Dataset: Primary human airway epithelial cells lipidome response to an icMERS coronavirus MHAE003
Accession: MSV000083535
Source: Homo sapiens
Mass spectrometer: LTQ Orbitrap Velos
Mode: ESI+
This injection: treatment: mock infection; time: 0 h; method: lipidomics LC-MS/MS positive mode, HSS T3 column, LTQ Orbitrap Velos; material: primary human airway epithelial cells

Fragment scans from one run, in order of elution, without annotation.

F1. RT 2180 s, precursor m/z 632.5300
364.3251 = 4%, 365.3401 = 4%, 432.4132 = 9%, 433.4244 = 13%, 434.4249 = 7%, 463.4272 = 3%, 476.5030 = 13%, 477.5010 = 18%, 478.4919 = 7%, 489.5124 = 5%, 490.4985 = 4%, 518.5284 = 24%, 519.5281 = 100%, 520.4805 = 77%, 521.1831 = 5%, 544.5620 = 3%, 545.5512 = 11%, 546.5855 = 11%

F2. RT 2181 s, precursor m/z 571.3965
286.3352 = 29%, 371.2404 = 17%, 412.4890 = 10%, 440.5304 = 12%, 507.6995 = 10%, 508.5552 = 13%, 510.5536 = 13%, 511.4765 = 18%, 513.5404 = 21%, 514.4787 = 23%, 515.4380 = 59%, 525.6622 = 15%, 526.5367 = 9%, 536.5514 = 11%, 552.5862 = 36%, 553.5394 = 100%, 554.5229 = 27%, 562.9726 = 13%

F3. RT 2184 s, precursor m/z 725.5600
109.1015 = 7%, 120.9661 = 13%, 124.1109 = 7%, 184.0732 = 5%, 196.0349 = 5%, 517.3983 = 11%, 542.4944 = 7%, 568.3189 = 6%, 605.5491 = 35%, 624.3953 = 5%, 626.5223 = 5%, 627.5280 = 25%, 629.5219 = 100%, 631.5303 = 40%, 651.4393 = 13%, 672.3757 = 5%, 691.3922 = 4%, 708.0811 = 5%

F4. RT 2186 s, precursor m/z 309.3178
67.0876 = 20%, 81.0809 = 87%, 95.0837 = 100%, 97.1040 = 87%, 109.1307 = 78%, 111.1460 = 78%, 123.1023 = 95%, 125.1001 = 35%, 137.1226 = 51%, 151.1367 = 45%, 165.1451 = 44%, 179.2251 = 23%, 193.2309 = 22%, 221.1867 = 22%, 249.2854 = 24%, 252.2089 = 21%, 253.2112 = 21%, 273.2603 = 27%

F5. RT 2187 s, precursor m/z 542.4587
387.4268 = 6%, 389.4774 = 8%, 413.4340 = 8%, 415.4789 = 4%, 430.4248 = 7%, 431.4944 = 3%, 441.5137 = 6%, 456.4622 = 100%, 457.4838 = 3%, 469.4897 = 9%, 485.5568 = 3%, 486.4310 = 15%, 499.4789 = 47%, 507.5253 = 4%, 512.5588 = 12%, 524.5668 = 13%, 525.5159 = 5%, 526.5733 = 3%

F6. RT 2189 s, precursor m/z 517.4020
362.3338 = 7%, 363.3228 = 8%, 364.3215 = 20%, 388.3599 = 3%, 390.3491 = 6%, 431.3429 = 100%, 432.1330 = 5%, 444.3836 = 3%, 461.3637 = 21%, 487.4384 = 38%, 499.4491 = 6%

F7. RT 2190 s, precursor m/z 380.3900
114.1335 = 5%, 151.0985 = 4%, 152.1813 = 4%, 184.2168 = 4%, 226.2673 = 9%, 254.2524 = 9%, 268.3316 = 27%, 296.2409 = 9%, 310.3877 = 27%, 320.3048 = 11%, 321.2711 = 7%, 335.4097 = 8%, 344.3795 = 10%, 345.3435 = 15%, 361.4324 = 4%, 362.3699 = 100%, 363.3231 = 64%, 364.1501 = 4%

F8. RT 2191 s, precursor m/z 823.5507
419.4038 = 15%, 467.3994 = 18%, 496.7593 = 15%, 637.9115 = 19%, 638.8517 = 34%, 702.6948 = 23%, 703.5302 = 26%, 725.6942 = 21%, 738.5505 = 21%, 749.6736 = 25%, 763.7759 = 100%, 764.6656 = 34%, 780.7384 = 16%, 787.7212 = 37%, 791.9504 = 15%, 796.8708 = 22%, 805.6653 = 81%, 806.6543 = 33%

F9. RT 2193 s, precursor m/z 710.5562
110.0967 = 6%, 184.0734 = 11%, 241.0443 = 5%, 283.2024 = 4%, 297.1013 = 5%, 440.2081 = 12%, 441.2044 = 9%, 495.2654 = 7%, 496.2679 = 40%, 497.2719 = 48%, 517.3984 = 16%, 551.3320 = 8%, 552.3320 = 60%, 553.3347 = 98%, 608.3945 = 11%, 609.3976 = 49%, 629.5212 = 100%, 630.5282 = 11%

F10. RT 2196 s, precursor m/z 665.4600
552.4509 = 8%, 553.4239 = 17%, 608.5275 = 25%, 609.4668 = 100%, 610.1179 = 5%

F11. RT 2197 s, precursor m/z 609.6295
140.1431 = 5%, 149.0449 = 14%, 167.0545 = 6%, 221.0843 = 21%, 239.0942 = 13%, 281.0515 = 11%, 285.0099 = 27%, 299.0619 = 18%, 312.3257 = 7%, 355.0691 = 100%, 400.9811 = 7%, 415.0347 = 7%, 418.9962 = 6%, 440.2024 = 18%, 441.2121 = 11%, 496.2681 = 6%, 497.2728 = 17%, 553.3404 = 7%

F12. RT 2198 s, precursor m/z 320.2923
158.8398 = 39%, 166.1989 = 33%, 177.1766 = 27%, 191.1738 = 38%, 194.2062 = 58%, 207.2032 = 53%, 208.2235 = 31%, 224.2264 = 24%, 233.2451 = 26%, 238.2513 = 57%, 245.2677 = 23%, 250.1797 = 75%, 262.2158 = 56%, 263.3115 = 52%, 264.2968 = 100%, 273.2802 = 25%, 291.3212 = 36%, 301.6820 = 84%

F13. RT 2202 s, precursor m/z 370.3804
161.0689 = 3%, 167.1382 = 8%, 195.1093 = 6%, 203.2551 = 2%, 243.1907 = 2%, 244.2327 = 7%, 294.8994 = 6%, 296.3560 = 10%, 311.3891 = 3%, 314.3259 = 4%, 317.3651 = 9%, 325.3363 = 5%, 326.3778 = 4%, 328.9404 = 14%, 338.3736 = 3%, 352.3866 = 100%, 353.2651 = 38%

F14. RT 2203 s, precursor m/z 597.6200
251.0690 = 4%, 298.2985 = 51%, 299.2958 = 100%, 300.3097 = 58%, 341.1634 = 4%, 383.3931 = 3%, 475.3438 = 2%, 487.3534 = 10%, 489.3691 = 17%, 505.3884 = 16%, 541.3068 = 2%, 579.4639 = 38%, 580.4981 = 4%

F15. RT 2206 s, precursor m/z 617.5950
199.1668 = 13%, 320.2471 = 78%, 494.4580 = 10%, 505.5099 = 53%, 506.1209 = 9%, 532.4219 = 9%, 557.5494 = 15%, 558.6856 = 8%, 559.5189 = 11%, 561.4275 = 39%, 562.0313 = 14%, 571.6051 = 11%, 572.5426 = 28%, 573.5579 = 14%, 581.5610 = 14%, 582.4875 = 9%, 599.5576 = 91%, 600.4634 = 100%

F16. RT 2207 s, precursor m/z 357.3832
100.9851 = 21%, 113.9579 = 27%, 133.1419 = 23%, 157.1780 = 34%, 184.2058 = 78%, 185.2090 = 100%, 212.2373 = 61%, 213.2403 = 90%, 227.2532 = 20%, 239.8042 = 23%, 241.2702 = 60%, 272.2948 = 61%, 296.3331 = 57%, 298.3086 = 36%, 302.3265 = 37%, 302.6735 = 24%, 323.6729 = 25%, 339.3839 = 47%

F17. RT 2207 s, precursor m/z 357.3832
212.2226 = 2%, 270.1978 = 2%, 272.3006 = 8%, 274.2395 = 2%, 298.3522 = 88%, 300.2773 = 3%, 301.2265 = 2%, 302.3593 = 8%, 312.3371 = 15%, 313.3546 = 100%, 314.2130 = 3%, 340.3435 = 15%, 341.3194 = 8%

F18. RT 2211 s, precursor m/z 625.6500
312.3347 = 52%, 313.3347 = 100%, 314.3298 = 44%, 493.5240 = 3%, 551.5793 = 7%, 565.5651 = 18%, 567.4156 = 3%, 569.4309 = 7%, 607.5071 = 12%, 608.5776 = 2%

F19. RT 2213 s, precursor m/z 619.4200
489.5785 = 1%, 503.5255 = 1%, 507.4292 = 4%, 517.5927 = 1%, 531.6169 = 3%, 545.6583 = 2%, 556.4733 = 2%, 559.6418 = 9%, 561.4166 = 7%, 562.2227 = 2%, 563.3868 = 3%, 574.6429 = 2%, 583.6845 = 2%, 587.5479 = 1%, 600.5792 = 1%, 601.5690 = 17%, 602.5903 = 2%, 619.4243 = 100%

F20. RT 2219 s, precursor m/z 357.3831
231.2355 = 3%, 299.2959 = 2%, 300.2553 = 2%, 301.3364 = 15%, 312.3755 = 100%, 338.4149 = 5%

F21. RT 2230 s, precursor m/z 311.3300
61.9041 = 2%, 123.1585 = 5%, 130.0826 = 3%, 151.1325 = 4%, 157.1410 = 8%, 167.1427 = 4%, 177.2029 = 5%, 199.1933 = 12%, 209.2352 = 3%, 219.1952 = 4%, 227.1400 = 8%, 241.2973 = 23%, 242.1976 = 2%, 250.9577 = 5%, 255.3094 = 8%, 266.2643 = 3%, 275.3460 = 34%, 293.3605 = 100%

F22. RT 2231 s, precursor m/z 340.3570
99.1205 = 3%, 113.0550 = 3%, 226.2696 = 3%, 242.2154 = 37%, 256.2417 = 7%, 266.2117 = 3%, 270.3366 = 6%, 280.2915 = 8%, 282.3481 = 6%, 284.2768 = 2%, 296.3629 = 19%, 304.3705 = 6%, 305.3752 = 3%, 307.2747 = 23%, 312.3350 = 100%, 313.1348 = 2%, 322.3050 = 63%, 323.3953 = 38%

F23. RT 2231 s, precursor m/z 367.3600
95.1177 = 7%, 97.1024 = 7%, 109.1132 = 7%, 111.1056 = 14%, 123.1057 = 11%, 125.1393 = 7%, 137.1448 = 13%, 149.1305 = 10%, 151.1475 = 9%, 153.1559 = 6%, 191.1845 = 12%, 205.1748 = 7%, 291.3057 = 8%, 309.3633 = 7%, 311.1961 = 8%, 331.3900 = 32%, 339.3957 = 6%, 349.4082 = 100%

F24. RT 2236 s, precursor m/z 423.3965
99.0503 = 3%, 108.0554 = 5%, 123.0433 = 3%, 137.1540 = 3%, 140.0986 = 100%, 255.1838 = 4%, 337.3125 = 2%, 350.3796 = 4%, 363.2866 = 6%, 366.4081 = 4%, 367.3173 = 35%, 377.4133 = 8%, 387.4435 = 5%, 404.4787 = 6%, 405.4074 = 55%, 406.3761 = 12%

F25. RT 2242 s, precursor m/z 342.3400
272.3295 = 3%, 282.2646 = 4%, 286.3130 = 4%, 297.0351 = 4%, 298.3416 = 100%, 299.2201 = 3%, 300.3528 = 2%, 310.3691 = 2%, 311.3232 = 26%, 314.3455 = 8%, 324.3432 = 29%, 325.3296 = 7%

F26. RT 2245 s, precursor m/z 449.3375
108.9874 = 3%, 123.0412 = 7%, 165.1234 = 4%, 307.3057 = 3%, 327.2599 = 4%, 365.3466 = 4%, 377.4519 = 3%, 389.3623 = 8%, 391.4362 = 10%, 393.3813 = 9%, 403.4973 = 5%, 407.4102 = 3%, 413.4006 = 11%, 417.3733 = 3%, 419.4037 = 19%, 421.5110 = 3%, 431.3982 = 100%, 432.4357 = 5%

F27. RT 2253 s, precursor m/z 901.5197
339.4099 = 12%, 505.2890 = 15%, 575.5742 = 45%, 576.3636 = 11%, 602.8915 = 13%, 616.9587 = 10%, 641.6660 = 100%, 716.7568 = 14%, 788.7701 = 32%, 789.8038 = 19%, 810.6859 = 10%, 816.3882 = 25%, 841.2218 = 13%, 841.9249 = 14%, 843.0200 = 11%, 843.9186 = 15%, 883.5450 = 52%, 884.3583 = 11%

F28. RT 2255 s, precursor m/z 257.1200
155.1622 = 1%, 187.0751 = 1%, 196.1886 = 1%, 197.1621 = 1%, 201.0543 = 23%, 201.1268 = 1%, 215.1053 = 1%, 229.1213 = 1%, 257.1169 = 100%

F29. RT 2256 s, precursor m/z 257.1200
137.1725 = 5%, 145.1922 = 3%, 155.1911 = 5%, 157.1462 = 5%, 163.0575 = 5%, 183.1284 = 8%, 185.0303 = 3%, 195.1641 = 6%, 197.1339 = 40%, 199.0809 = 11%, 200.9932 = 100%, 211.2440 = 12%, 214.1492 = 5%, 215.1353 = 21%, 225.1395 = 3%, 229.1299 = 7%, 239.1587 = 76%, 240.1052 = 10%

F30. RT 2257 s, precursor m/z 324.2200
95.0602 = 17%, 97.1072 = 15%, 111.0986 = 21%, 184.1545 = 23%, 198.2362 = 27%, 212.2409 = 29%, 239.2199 = 9%, 240.2949 = 20%, 242.2220 = 100%, 264.2242 = 15%, 267.2907 = 45%, 268.2744 = 41%, 279.1259 = 49%, 282.3372 = 21%, 293.3645 = 24%, 305.2831 = 46%, 306.3138 = 71%, 307.3200 = 13%

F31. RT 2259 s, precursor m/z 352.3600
97.1234 = 12%, 111.0260 = 14%, 125.1219 = 9%, 142.1866 = 7%, 156.1990 = 13%, 170.1863 = 16%, 184.2155 = 27%, 198.1965 = 28%, 212.2288 = 26%, 226.2170 = 41%, 240.2079 = 50%, 268.3335 = 41%, 282.2963 = 34%, 294.3515 = 8%, 310.3573 = 22%, 316.3789 = 9%, 334.3262 = 100%, 335.3229 = 12%

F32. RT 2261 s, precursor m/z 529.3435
417.2851 = 6%, 455.3227 = 24%, 473.3025 = 100%, 511.3741 = 37%, 512.5041 = 3%

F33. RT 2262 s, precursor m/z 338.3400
111.1441 = 14%, 151.1539 = 15%, 152.1587 = 11%, 184.1508 = 10%, 194.1812 = 8%, 240.2033 = 10%, 254.2074 = 13%, 256.2365 = 8%, 266.1988 = 10%, 278.2614 = 17%, 280.3257 = 11%, 282.2582 = 8%, 296.2852 = 68%, 302.3023 = 10%, 308.0967 = 10%, 310.1909 = 8%, 320.2952 = 100%, 321.2788 = 37%

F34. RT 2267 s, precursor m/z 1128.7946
227.1627 = 17%, 255.1481 = 100%, 255.9820 = 3%, 387.3242 = 4%, 857.6564 = 2%, 1111.3005 = 4%, 1111.9772 = 25%

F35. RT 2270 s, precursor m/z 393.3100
253.1883 = 3%, 281.2320 = 5%, 307.2509 = 4%, 309.2938 = 100%, 335.3456 = 4%, 337.3073 = 10%, 365.2961 = 66%, 365.9232 = 3%, 375.3725 = 13%, 376.2910 = 3%

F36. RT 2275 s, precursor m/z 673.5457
364.2756 = 7%, 476.4758 = 100%, 477.3485 = 3%, 501.5458 = 3%, 502.5071 = 12%, 518.5124 = 4%, 557.6016 = 3%, 561.5101 = 31%, 599.5610 = 6%, 613.6287 = 31%, 614.6439 = 10%, 615.5809 = 3%, 617.4280 = 23%, 628.6180 = 2%, 655.6095 = 10%

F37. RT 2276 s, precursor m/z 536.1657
109.1012 = 4%, 123.1168 = 4%, 140.1432 = 5%, 149.0447 = 47%, 151.1481 = 2%, 167.0552 = 19%, 221.0839 = 11%, 223.0633 = 9%, 225.0427 = 3%, 239.0944 = 6%, 281.0508 = 53%, 299.0615 = 100%, 326.9662 = 2%, 341.0168 = 8%, 344.9762 = 24%, 355.0682 = 2%, 359.0283 = 14%, 415.0359 = 37%

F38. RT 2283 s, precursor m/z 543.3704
291.2655 = 6%, 337.2103 = 9%, 419.4063 = 4%, 421.2972 = 6%, 431.3784 = 9%, 454.4025 = 5%, 480.5343 = 6%, 482.4798 = 5%, 483.4178 = 8%, 485.4606 = 18%, 486.3698 = 7%, 487.3430 = 100%, 497.5136 = 9%, 498.3590 = 59%, 508.4622 = 5%, 524.5447 = 43%, 525.4853 = 75%, 526.4733 = 12%

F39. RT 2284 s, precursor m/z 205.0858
107.0249 = 5%, 113.1249 = 14%, 121.1299 = 40%, 131.0689 = 7%, 135.1744 = 48%, 143.1288 = 10%, 147.1553 = 21%, 148.1068 = 3%, 149.0886 = 100%, 150.0710 = 11%, 164.0093 = 32%, 169.2165 = 5%, 170.1244 = 7%

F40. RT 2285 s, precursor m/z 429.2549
98.9844 = 1%, 149.0444 = 1%, 215.1058 = 1%, 300.3253 = 1%, 317.1299 = 4%, 341.0181 = 1%, 354.3362 = 1%, 355.3402 = 1%, 359.0285 = 3%, 373.1927 = 35%, 393.3534 = 1%, 411.3628 = 3%, 429.2552 = 100%

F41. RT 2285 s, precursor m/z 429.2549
303.3091 = 3%, 317.2152 = 4%, 318.9887 = 2%, 341.0602 = 11%, 373.2349 = 100%, 373.9817 = 3%, 383.4367 = 2%, 393.4019 = 8%, 410.4506 = 2%, 411.4101 = 27%

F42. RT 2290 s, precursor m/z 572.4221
372.4139 = 7%, 460.4608 = 6%, 485.4007 = 49%, 487.4073 = 10%, 491.5532 = 9%, 509.5625 = 16%, 511.6502 = 6%, 512.5754 = 8%, 514.4337 = 90%, 515.3456 = 21%, 516.3969 = 17%, 527.4433 = 10%, 536.6903 = 18%, 537.6583 = 7%, 553.5840 = 38%, 554.6102 = 100%, 555.4991 = 25%, 563.4720 = 15%

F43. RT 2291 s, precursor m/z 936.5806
284.3080 = 24%, 605.8789 = 18%, 669.7661 = 23%, 670.5823 = 21%, 671.7402 = 19%, 717.3436 = 17%, 823.8478 = 31%, 824.8201 = 28%, 825.5226 = 21%, 833.0824 = 17%, 839.3357 = 20%, 851.4630 = 53%, 852.4799 = 25%, 860.7634 = 19%, 878.6769 = 33%, 881.7306 = 17%, 919.0186 = 100%, 920.0460 = 18%

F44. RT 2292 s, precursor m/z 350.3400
97.1138 = 7%, 112.0874 = 100%, 113.1216 = 5%, 138.0981 = 6%, 139.1821 = 5%, 182.2198 = 5%, 196.2465 = 5%, 224.2552 = 15%, 234.2316 = 5%, 252.2608 = 30%, 253.1542 = 6%, 290.3475 = 12%, 293.3397 = 11%, 294.3280 = 30%, 305.2894 = 9%, 308.3683 = 9%, 332.3293 = 66%, 333.3216 = 19%

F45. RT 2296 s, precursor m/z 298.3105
85.1126 = 7%, 88.1023 = 6%, 100.1090 = 7%, 111.1426 = 14%, 182.2351 = 9%, 184.0964 = 5%, 186.2072 = 9%, 212.2334 = 9%, 228.2810 = 7%, 238.1430 = 20%, 239.2421 = 14%, 242.2423 = 6%, 253.1407 = 10%, 263.2613 = 8%, 270.2626 = 5%, 280.2809 = 100%, 281.2727 = 29%, 281.8854 = 5%

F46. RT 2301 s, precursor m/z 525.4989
255.2006 = 18%, 297.2671 = 5%, 413.6679 = 7%, 451.3230 = 8%, 462.4190 = 9%, 465.5046 = 13%, 467.4482 = 16%, 469.4183 = 29%, 470.2419 = 5%, 480.5386 = 14%, 481.4593 = 5%, 483.4893 = 6%, 489.4314 = 13%, 493.5808 = 6%, 495.4411 = 4%, 507.5015 = 100%, 508.4967 = 23%, 509.1464 = 13%

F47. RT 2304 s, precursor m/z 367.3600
95.1117 = 6%, 97.0988 = 12%, 111.1373 = 10%, 123.1342 = 10%, 125.1454 = 10%, 137.1130 = 7%, 149.1732 = 15%, 151.1587 = 7%, 163.1763 = 8%, 177.1595 = 7%, 191.2313 = 18%, 205.2533 = 7%, 283.2687 = 7%, 310.3832 = 19%, 311.3140 = 18%, 321.3703 = 8%, 331.3993 = 41%, 349.4061 = 100%

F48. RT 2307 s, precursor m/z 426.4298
109.1434 = 3%, 155.1581 = 3%, 183.1701 = 8%, 211.1868 = 7%, 267.3159 = 11%, 354.3271 = 3%, 366.4172 = 12%, 368.4004 = 3%, 369.3274 = 18%, 370.3270 = 100%, 371.3600 = 3%, 380.4393 = 8%, 390.4525 = 3%, 391.4601 = 3%, 392.4824 = 3%, 396.4441 = 5%, 408.4449 = 67%, 409.3972 = 49%

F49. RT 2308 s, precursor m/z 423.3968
109.0911 = 3%, 123.0886 = 2%, 137.1302 = 3%, 151.1281 = 3%, 165.1907 = 2%, 279.2607 = 2%, 307.3659 = 2%, 321.3669 = 2%, 363.3175 = 3%, 367.3349 = 100%, 377.4117 = 7%, 387.4153 = 6%, 391.4134 = 5%, 405.4368 = 41%, 406.3375 = 4%

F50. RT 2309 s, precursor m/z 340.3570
74.0578 = 26%, 88.0659 = 3%, 102.0945 = 3%, 111.0145 = 5%, 137.1259 = 3%, 264.2196 = 3%, 265.9458 = 3%, 267.2746 = 59%, 270.3204 = 4%, 279.9714 = 5%, 282.3152 = 65%, 284.2594 = 100%, 296.2890 = 16%, 304.3694 = 8%, 311.3359 = 27%, 312.2302 = 4%, 322.3376 = 47%, 323.2459 = 10%

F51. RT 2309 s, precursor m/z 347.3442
123.1308 = 7%, 135.0868 = 31%, 137.1331 = 7%, 149.1149 = 9%, 151.1115 = 7%, 161.0828 = 25%, 165.1658 = 6%, 175.2253 = 7%, 177.1520 = 8%, 193.1524 = 13%, 203.2284 = 10%, 207.1852 = 7%, 221.2344 = 10%, 249.2585 = 7%, 289.2933 = 7%, 291.3214 = 9%, 329.3576 = 100%, 330.1870 = 7%

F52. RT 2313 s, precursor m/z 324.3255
81.0512 = 12%, 111.1450 = 49%, 123.0795 = 17%, 125.0578 = 41%, 139.1296 = 18%, 156.0871 = 19%, 184.1771 = 26%, 198.1910 = 45%, 212.2657 = 53%, 226.2158 = 62%, 240.2926 = 100%, 264.2260 = 17%, 268.2643 = 93%, 269.0478 = 9%, 279.1885 = 38%, 305.3804 = 22%, 306.3681 = 25%, 307.3589 = 9%

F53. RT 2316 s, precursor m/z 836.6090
227.1625 = 100%, 228.0959 = 3%, 651.6927 = 2%, 653.6011 = 3%, 694.5471 = 2%, 706.5879 = 3%, 734.5409 = 10%, 759.6448 = 4%, 777.5625 = 18%, 818.5824 = 9%, 819.7335 = 16%

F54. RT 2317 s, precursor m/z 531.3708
221.1832 = 10%, 400.4655 = 8%, 414.4558 = 6%, 455.4340 = 6%, 457.4055 = 5%, 459.5168 = 10%, 471.4520 = 15%, 473.4022 = 26%, 474.3947 = 11%, 475.3293 = 44%, 485.4019 = 10%, 486.4012 = 29%, 487.3887 = 5%, 495.4734 = 11%, 499.4878 = 7%, 512.4818 = 22%, 513.5007 = 100%, 514.4945 = 11%

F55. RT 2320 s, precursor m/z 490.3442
100.1117 = 44%, 106.9127 = 41%, 140.1431 = 50%, 159.0535 = 34%, 163.1984 = 37%, 217.9499 = 39%, 270.9102 = 36%, 313.2995 = 43%, 361.1872 = 100%, 384.6721 = 40%

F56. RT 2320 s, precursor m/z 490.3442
234.7721 = 5%, 270.2652 = 14%, 308.9532 = 5%, 321.3737 = 6%, 324.2389 = 6%, 372.2054 = 5%, 402.2496 = 5%, 427.2862 = 11%, 430.4827 = 10%, 432.4999 = 14%, 434.3683 = 14%, 454.5441 = 9%, 455.3118 = 11%, 458.3250 = 5%, 462.5610 = 9%, 471.4597 = 6%, 472.4434 = 100%, 473.3322 = 31%

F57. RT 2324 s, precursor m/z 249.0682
77.0552 = 3%, 109.1021 = 6%, 132.1537 = 100%, 137.1719 = 7%, 138.1722 = 3%, 149.1621 = 9%, 155.0571 = 3%, 165.2053 = 15%, 175.1892 = 5%, 177.2137 = 6%, 179.2155 = 9%, 189.2054 = 5%, 193.2159 = 8%, 203.2466 = 7%, 205.1640 = 7%, 221.1967 = 4%, 231.2101 = 42%, 232.2051 = 12%

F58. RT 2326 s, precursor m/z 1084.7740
227.1487 = 37%, 255.2392 = 100%, 271.1582 = 2%, 359.3318 = 3%, 387.3525 = 3%, 531.4476 = 2%, 1066.9044 = 2%, 1067.8391 = 14%

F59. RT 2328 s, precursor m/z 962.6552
517.2338 = 24%, 548.5688 = 22%, 605.2738 = 20%, 639.1716 = 20%, 699.7954 = 55%, 763.8430 = 29%, 822.8394 = 20%, 825.4978 = 22%, 834.4541 = 28%, 841.7091 = 21%, 864.5404 = 19%, 877.5685 = 39%, 878.5629 = 22%, 904.7985 = 23%, 926.6847 = 21%, 927.6252 = 38%, 944.4968 = 38%, 945.7203 = 100%

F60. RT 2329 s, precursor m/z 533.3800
123.1285 = 2%, 379.3600 = 2%, 417.4470 = 2%, 459.4391 = 10%, 471.5710 = 3%, 473.4988 = 99%, 474.4202 = 100%, 475.4748 = 9%, 476.6927 = 5%, 477.4262 = 10%, 497.5026 = 3%, 501.6774 = 3%, 514.6121 = 10%, 515.5398 = 54%, 516.3889 = 6%
